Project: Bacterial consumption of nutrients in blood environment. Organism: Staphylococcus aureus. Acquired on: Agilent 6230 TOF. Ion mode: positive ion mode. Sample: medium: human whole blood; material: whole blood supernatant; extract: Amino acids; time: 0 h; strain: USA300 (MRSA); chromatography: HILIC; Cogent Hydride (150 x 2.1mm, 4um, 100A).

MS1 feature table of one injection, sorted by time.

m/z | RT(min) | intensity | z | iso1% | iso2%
788.568 | 4.53 | 1.1e4 | - | - | -
413.305 | 4.53 | 1.0e4 | - | - | -
371.280 | 4.53 | 7.7e3 | - | - | -
144.983 | 4.55 | 4.3e4 | - | - | -
134.029 | 4.55 | 3.3e4 | - | - | -
730.539 | 4.55 | 2.8e4 | 1 | 48 | -
146.981 | 4.55 | 2.1e4 | - | - | -
175.058 | 4.55 | 1.2e4 | - | - | -
745.568 | 4.55 | 9.3e3 | - | - | -
569.321 | 4.55 | 9.0e3 | - | - | -
1133.774 | 4.55 | 8.4e3 | - | - | -
422.242 | 4.56 | 1.5e4 | - | - | -
878.523 | 4.56 | 1.5e4 | - | - | -
204.129 | 4.56 | 1.1e4 | - | - | -
827.428 | 4.56 | 7.7e3 | - | - | -
742.562 | 4.56 | 7.7e3 | - | - | -
272.258 | 4.58 | 2.3e4 | - | - | -
393.251 | 4.58 | 1.9e4 | - | - | -
752.519 | 4.58 | 1.3e4 | - | - | -
148.126 | 4.58 | 1.2e4 | - | - | -
470.368 | 4.58 | 1.2e4 | - | - | -
549.238 | 4.58 | 8.5e3 | - | - | -
318.220 | 4.58 | 7.9e3 | - | - | -
311.188 | 4.58 | 7.7e3 | - | - | -
228.198 | 4.60 | 7.7e3 | - | - | -
427.266 | 4.61 | 9.2e3 | - | - | -
770.065 | 4.61 | 9.1e3 | - | - | -
280.181 | 4.61 | 8.6e3 | - | - | -
342.265 | 4.61 | 7.9e3 | - | - | -
900.510 | 4.61 | 7.8e3 | - | - | -
295.160 | 4.63 | 1.5e4 | - | - | -
839.501 | 4.63 | 1.1e4 | - | - | -
840.513 | 4.63 | 9.9e3 | - | - | -
1155.761 | 4.63 | 8.4e3 | 1 | 78 | -
281.164 | 4.63 | 7.9e3 | - | - | -
279.177 | 4.65 | 2.0e4 | - | - | -
341.258 | 4.65 | 8.9e3 | - | - | -
879.531 | 4.65 | 8.6e3 | - | - | -
817.617 | 4.66 | 2.7e4 | 1 | 58 | -
136.124 | 4.66 | 1.0e4 | - | - | -
